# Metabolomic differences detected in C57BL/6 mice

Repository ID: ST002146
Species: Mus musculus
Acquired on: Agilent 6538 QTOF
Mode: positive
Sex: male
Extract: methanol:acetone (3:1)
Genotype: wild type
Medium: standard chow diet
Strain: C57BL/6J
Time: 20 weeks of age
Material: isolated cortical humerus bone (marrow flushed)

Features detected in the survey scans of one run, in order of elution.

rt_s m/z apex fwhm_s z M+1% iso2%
173 628.319 4.0e3 22 - - -
173 543.146 3.8e3 10 - - -
173 480.323 3.4e3 44 - - -
173 539.779 3.2e3 15 - - -
173 151.117 3.0e3 23 - - -
173 454.387 2.8e3 29 - - -
173 285.294 2.7e3 33 - - -
173 1052.188 2.5e3 18 - - -
173 277.118 2.3e3 18 - - -
173 213.139 2.1e3 19 - - -
173 1183.224 1.7e3 18 - - -
175 230.245 1.2e4 30 - - -
175 166.128 9.4e3 56 - - -
175 168.951 5.0e3 14 - - -
175 257.069 5.0e3 25 - - -
175 514.280 4.9e3 16 - - -
175 459.010 3.9e3 10 - - -
175 595.833 3.2e3 35 2 64 -
175 454.379 3.1e3 25 - - -
175 341.100 3.0e3 5 - - -
175 745.351 2.9e3 15 - - -
175 389.175 2.8e3 7 - - -
175 663.324 2.8e3 15 - - -
175 231.243 1.8e3 12 - - -
176 473.140 8.0e3 15 - - -
176 335.102 6.9e3 16 - - -
176 989.591 4.4e3 18 1 51 43
176 973.618 4.4e3 26 1 70 -
176 653.143 3.9e3 18 - - -
176 347.138 3.5e3 11 - - -
176 1017.648 3.1e3 26 1 56 -
176 399.124 2.3e3 10 - - -
176 414.329 2.3e3 31 - - -
176 428.990 2.2e3 8 - - -
176 529.022 2.1e3 8 - - -
177 324.234 1.2e4 10 - - -
177 147.087 8.1e3 38 - - -
177 603.318 6.2e3 30 2 55 -
177 359.223 5.6e3 34 - - -
177 514.272 4.9e3 19 - - -
177 296.205 4.6e3 26 - - -
177 461.307 3.9e3 14 - - -
177 603.814 3.7e3 11 - - -
177 829.112 2.8e3 11 - - -
177 459.211 2.7e3 10 - - -
177 361.005 2.5e3 22 - - -
177 407.014 2.3e3 7 - - -
177 719.050 1.8e3 11 - - -
177 653.250 1.7e3 12 - - -
177 941.127 1.6e3 8 - - -
179 152.115 1.2e4 91 - - -
179 324.241 1.2e4 31 - - -
179 477.226 1.1e4 11 - - -
179 539.052 9.2e3 20 1 23 -
179 357.143 4.6e3 19 - - -
179 346.012 4.5e3 10 - - -
179 282.271 3.5e3 37 - - -
179 505.219 2.9e3 7 - - -
179 345.210 2.9e3 25 - - -
179 360.357 2.4e3 33 - - -
179 707.357 2.2e3 7 - - -
179 598.893 2.0e3 10 - - -
179 1034.620 1.6e3 20 - - -
179 1079.651 1.4e3 11 - - -
180 495.123 8.0e3 29 - - -
180 371.159 5.7e3 10 - - -
180 512.153 4.3e3 14 - - -
180 240.230 3.4e3 23 - - -
180 313.325 2.6e3 42 - - -
180 165.135 1.6e3 15 - - -
182 671.094 5.8e3 25 1 38 -
182 365.160 4.8e3 25 - - -
182 493.198 3.9e3 15 - - -
182 260.050 3.9e3 15 - - -
182 268.257 3.6e3 33 - - -
182 430.382 3.5e3 30 - - -
182 341.357 3.2e3 41 - - -
182 563.110 3.1e3 29 - - -
182 343.126 3.1e3 7 - - -
182 203.989 2.9e3 18 - - -
182 607.040 2.6e3 19 - - -
182 693.321 2.5e3 20 - - -
182 305.300 2.5e3 30 - - -
182 773.402 2.3e3 11 - - -
182 426.150 2.0e3 11 - - -
182 213.144 1.9e3 11 - - -
183 218.962 1.3e4 26 - - -
183 584.369 6.5e3 10 2 57 -
183 381.033 5.8e3 26 - - -
183 402.354 3.6e3 15 - - -
183 254.244 3.5e3 37 - - -
183 131.157 2.3e3 23 - - -
183 535.135 2.1e3 7 - - -
183 297.050 2.1e3 10 - - -
183 655.340 2.0e3 15 - - -
183 371.011 2.0e3 15 - - -
183 490.275 1.8e3 22 - - -
183 1109.666 1.4e3 7 - - -
184 344.203 7.9e3 20 - - -
184 428.364 6.2e3 38 1 30 -
184 517.107 6.0e3 29 - - -
184 567.799 4.7e3 8 2 44 -
184 366.330 4.4e3 38 - - -
184 561.033 4.3e3 20 - - -
184 592.357 4.1e3 25 2 72 -
184 395.160 3.6e3 18 - - -
184 509.778 2.7e3 10 - - -
184 517.265 2.5e3 5 - - -
184 756.062 1.4e3 5 - - -
186 336.064 9.5e3 16 1 17 -
186 320.090 7.9e3 15 - - -
186 344.209 6.3e3 33 - - -
186 459.270 6.0e3 14 1 27 -
186 200.231 4.4e3 26 - - -
186 570.346 4.2e3 16 2 83 -
186 104.990 4.1e3 15 - - -
186 258.275 3.8e3 34 - - -
186 505.336 2.8e3 14 - - -
186 644.285 2.3e3 11 - - -
186 310.303 2.0e3 26 - - -
186 585.092 2.0e3 11 - - -
186 346.989 2.0e3 18 - - -
186 501.793 1.9e3 10 - - -
186 342.328 1.9e3 10 - - -
186 553.079 1.6e3 7 - - -
187 284.290 1.2e4 33 - - -
187 380.137 5.9e3 12 - - -
187 549.828 5.0e3 26 - - -
187 625.333 4.7e3 29 2 77 -
187 274.271 4.2e3 25 - - -
187 146.014 2.5e3 18 - - -
187 697.007 2.4e3 19 - - -
187 789.374 2.3e3 15 - - -
187 194.161 2.2e3 27 - - -
187 330.192 2.0e3 25 - - -
187 712.982 1.7e3 19 - - -
187 721.065 1.6e3 15 - - -
188 196.977 1.3e4 14 - - -
188 426.351 1.1e4 35 1 31 -
188 561.288 1.1e4 14 2 36 -
188 221.035 1.0e4 30 - - -
188 541.841 8.6e3 22 - - -
188 373.239 6.9e3 33 - - -
188 1081.613 6.8e3 30 1 57 30
188 200.970 4.5e3 30 - - -
188 316.980 4.4e3 20 - - -
188 617.340 4.0e3 20 2 73 -
188 633.315 3.2e3 10 - - -
188 169.032 2.8e3 18 - - -
188 597.336 2.8e3 29 - - -
188 178.986 2.6e3 27 - - -
188 644.992 2.5e3 18 - - -
188 144.062 2.0e3 16 - - -
188 875.052 1.7e3 14 - - -
190 464.997 1.1e4 23 1 29 -
190 536.286 1.0e4 12 2 53 -
190 504.328 9.6e3 16 - - -
190 215.252 7.1e3 31 - - -
190 234.976 6.1e3 19 - - -
190 151.121 3.2e3 53 - - -
190 577.010 3.0e3 12 - - -
190 539.852 2.5e3 18 - - -
190 249.151 2.1e3 12 - - -
190 332.953 1.8e3 20 - - -
190 331.204 1.6e3 14 - - -
191 315.156 1.2e4 26 - - -
191 558.301 8.0e3 16 2 58 -
191 529.302 7.7e3 14 - - -
191 331.020 5.1e3 42 - - -
191 503.235 4.9e3 14 - - -
191 565.217 4.8e3 14 - - -
191 620.402 3.7e3 18 - - -
191 1033.614 2.9e3 23 - - -
191 213.144 2.8e3 11 - - -
191 448.335 2.6e3 23 - - -
191 509.017 2.4e3 18 - - -
191 533.993 2.2e3 16 - - -
191 452.365 2.2e3 33 - - -
191 289.155 2.0e3 18 - - -
191 764.991 1.9e3 20 - - -
192 305.148 6.4e3 14 - - -
192 628.389 5.0e3 14 2 57 -
192 367.230 2.9e3 23 - - -
192 250.950 2.4e3 19 - - -
192 555.289 2.3e3 14 - - -
192 438.988 2.0e3 25 - - -
192 277.100 1.7e3 11 - - -
194 344.997 8.4e3 22 - - -
194 116.106 4.7e3 8 - - -
194 493.043 4.2e3 26 - - -
194 240.230 3.3e3 8 - - -
194 422.317 2.9e3 25 - - -
194 281.080 2.8e3 16 - - -
194 532.981 2.5e3 20 - - -
194 601.978 2.3e3 11 - - -
194 578.306 1.9e3 10 - - -
194 454.965 1.6e3 7 - - -
195 170.114 6.0e3 34 - - -
195 424.335 4.7e3 34 - - -
195 338.958 3.9e3 23 - - -
195 668.952 3.1e3 19 - - -
195 301.140 2.8e3 20 - - -
195 398.318 2.3e3 20 - - -
195 480.963 2.2e3 18 - - -
195 669.969 1.8e3 15 - - -
195 259.909 1.6e3 10 - - -
195 353.217 1.6e3 15 - - -
195 131.161 1.5e3 12 - - -
195 1023.621 1.4e3 7 - - -
197 521.252 1.3e4 11 - - -
197 243.019 1.0e4 23 - - -
197 424.163 7.5e3 12 - - -
197 606.380 6.6e3 8 2 69 -
197 598.391 5.7e3 10 2 48 -
197 614.371 4.9e3 11 2 66 -
197 517.004 4.5e3 8 - - -
197 150.972 4.4e3 22 - - -
197 584.991 3.6e3 20 - - -
197 133.956 3.6e3 15 - - -
197 600.971 3.3e3 20 - - -
197 311.008 2.7e3 16 - - -
197 182.150 2.6e3 19 - - -
197 296.289 2.5e3 8 - - -
197 228.228 2.5e3 22 - - -
197 438.187 2.2e3 10 - - -
197 736.944 2.2e3 16 - - -
197 302.965 2.1e3 15 - - -
197 590.311 2.0e3 22 - - -
197 804.927 1.9e3 14 - - -
197 397.008 1.8e3 23 - - -
197 165.135 1.8e3 8 - - -
197 556.856 1.6e3 7 - - -
197 655.331 1.6e3 10 - - -
197 636.382 1.6e3 8 - - -
198 581.321 1.1e4 26 2 56 -
198 226.152 1.1e4 54 1 26 -
198 439.185 4.6e3 18 - - -
198 595.349 4.3e3 14 - - -
198 592.865 3.5e3 10 2 55 -
198 316.157 3.4e3 26 - - -
198 286.947 3.2e3 18 - - -
198 731.337 2.7e3 11 - - -
198 257.108 2.3e3 14 - - -
198 571.843 2.0e3 8 - - -
198 639.853 1.9e3 19 - - -
198 1039.591 1.8e3 8 - - -
198 641.358 1.8e3 11 - - -
198 474.934 1.7e3 10 - - -
198 502.003 1.6e3 8 - - -
198 856.937 1.6e3 10 - - -
198 872.916 1.6e3 11 - - -
198 608.969 1.4e3 5 - - -
199 573.332 9.1e3 15 2 65 -
199 671.337 7.7e3 30 1 41 15
199 687.309 6.4e3 27 - - -
199 198.125 4.8e3 38 - - -
199 652.983 4.5e3 20 - - -
199 431.002 4.2e3 8 - - -
199 647.343 3.4e3 22 2 84 -
199 174.934 3.0e3 11 - - -
199 600.323 2.9e3 10 - - -
199 611.323 2.9e3 11 2 81 -
199 243.936 2.7e3 19 - - -
199 566.979 2.5e3 19 - - -
199 720.963 2.4e3 20 - - -
199 608.309 2.3e3 10 - - -
199 258.896 2.2e3 14 - - -
199 128.140 2.1e3 11 - - -
199 788.954 2.0e3 19 - - -
199 123.939 1.8e3 8 - - -
199 543.016 1.8e3 5 - - -
199 121.964 1.6e3 14 - - -
201 295.033 1.3e4 22 - - -
201 541.388 8.6e3 5 - - -
201 131.959 8.6e3 14 - - -
201 270.975 7.1e3 19 - - -
201 200.162 5.7e3 12 - - -
201 609.244 5.6e3 7 - - -
201 603.335 5.2e3 12 2 63 -
201 584.377 5.0e3 7 1 36 -
201 305.154 4.5e3 8 - - -
201 144.977 4.5e3 12 - - -
201 563.853 3.8e3 22 - - -
201 498.992 3.5e3 23 - - -
201 246.092 3.0e3 7 - - -
201 196.128 2.9e3 22 - - -
201 585.866 1.9e3 7 - - -
201 364.024 1.7e3 8 - - -
201 324.078 1.7e3 14 - - -
202 588.343 1.3e4 7 2 73 -
202 548.353 1.0e4 7 - - -
202 239.987 7.5e3 4 - - -
202 126.089 3.6e3 38 - - -
202 715.361 3.4e3 12 - - -
202 420.212 2.8e3 10 - - -
202 188.031 2.7e3 8 - - -
202 347.164 2.5e3 25 - - -
202 737.340 1.4e3 8 - - -
203 172.130 1.2e4 19 - - -
203 306.072 8.4e3 10 - - -
203 328.059 7.9e3 5 - - -
203 452.210 7.0e3 11 - - -
203 176.141 6.4e3 11 - - -
203 164.139 5.9e3 19 - - -
203 595.850 4.0e3 12 - - -
203 135.102 3.7e3 18 - - -
203 620.905 2.7e3 16 - - -
203 449.279 1.8e3 16 - - -
205 206.890 1.3e4 5 - - -
205 564.341 1.1e4 5 2 64 -
205 208.886 7.1e3 5 - - -
205 565.275 5.7e3 11 - - -
205 232.891 5.2e3 12 - - -
205 1109.664 4.4e3 10 1 64 -
205 628.336 3.6e3 5 - - -
205 1061.664 3.6e3 5 - - -
205 340.278 3.5e3 7 - - -
205 1066.645 2.8e3 14 - - -
205 1077.639 2.1e3 20 - - -
206 224.862 4.7e3 5 - - -
206 138.904 3.9e3 7 - - -
206 514.651 3.0e3 8 - - -
206 318.294 2.4e3 14 - - -
207 222.864 5.0e3 11 - - -
207 270.792 4.2e3 11 - - -
207 178.117 3.9e3 26 - - -
207 398.735 3.6e3 8 - - -
207 214.833 3.1e3 8 - - -
207 448.660 3.0e3 7 - - -
207 396.737 2.8e3 5 - - -
207 632.563 2.7e3 7 - - -
207 650.533 2.7e3 10 - - -
207 572.608 2.4e3 7 - - -
207 516.649 2.3e3 8 - - -
207 458.689 2.2e3 8 - - -
207 834.431 2.0e3 10 - - -
207 244.186 1.8e3 14 - - -
207 1084.241 1.6e3 5 - - -
209 272.787 7.9e3 5 - - -
209 256.812 5.6e3 8 - - -
209 581.245 3.3e3 8 - - -
209 530.623 3.2e3 7 - - -
209 590.581 3.0e3 10 - - -
209 282.821 3.0e3 8 - - -
209 766.444 2.8e3 10 - - -
209 588.580 2.7e3 8 - - -
209 416.704 2.5e3 14 - - -
209 580.550 2.1e3 7 - - -
209 726.464 2.1e3 5 - - -
209 592.577 2.1e3 8 - - -
209 212.835 2.0e3 7 - - -
209 906.367 1.9e3 5 - - -
209 280.824 1.7e3 7 - - -
209 998.279 1.6e3 7 - - -
209 1083.615 1.5e3 7 - - -
209 1026.273 1.4e3 8 - - -
210 162.123 1.3e4 15 - - -
210 467.182 1.2e4 11 1 22 -
210 288.765 8.1e3 14 - - -
210 132.099 7.5e3 11 - - -
210 1081.611 6.6e3 8 - - -
210 290.760 4.3e3 11 - - -
210 322.046 4.3e3 19 - - -
210 238.836 4.1e3 33 - - -
210 406.677 3.4e3 10 - - -
210 432.679 3.2e3 18 - - -
210 404.681 3.2e3 12 - - -
210 842.374 3.0e3 10 - - -
210 462.638 3.0e3 8 - - -
210 490.637 2.8e3 18 - - -
210 838.381 2.8e3 10 - - -
210 764.452 2.5e3 7 - - -
210 816.374 2.4e3 14 - - -
210 800.395 2.1e3 7 - - -
210 736.444 2.0e3 18 - - -
210 167.152 1.9e3 11 - - -
210 926.336 1.8e3 5 - - -
210 228.807 1.7e3 15 - - -
210 1100.212 1.6e3 8 - - -
210 982.297 1.5e3 7 - - -
211 117.105 6.1e3 11 - - -
211 420.654 4.9e3 16 - - -
211 107.070 4.2e3 16 - - -
211 158.149 3.9e3 16 - - -
211 798.399 3.8e3 15 - - -
211 756.416 3.3e3 15 - - -
211 844.329 3.2e3 12 - - -
211 814.378 3.2e3 12 - - -
211 858.352 3.0e3 8 - - -
211 532.620 3.0e3 8 - - -
211 180.133 2.9e3 11 - - -
211 680.488 2.9e3 8 - - -
211 608.549 2.7e3 11 - - -
211 550.595 2.5e3 8 - - -
211 662.509 2.4e3 16 - - -
211 604.557 2.3e3 10 - - -
211 970.269 2.0e3 14 - - -
211 1032.221 1.8e3 16 - - -
211 908.365 1.8e3 15 - - -
211 1048.203 1.7e3 12 - - -
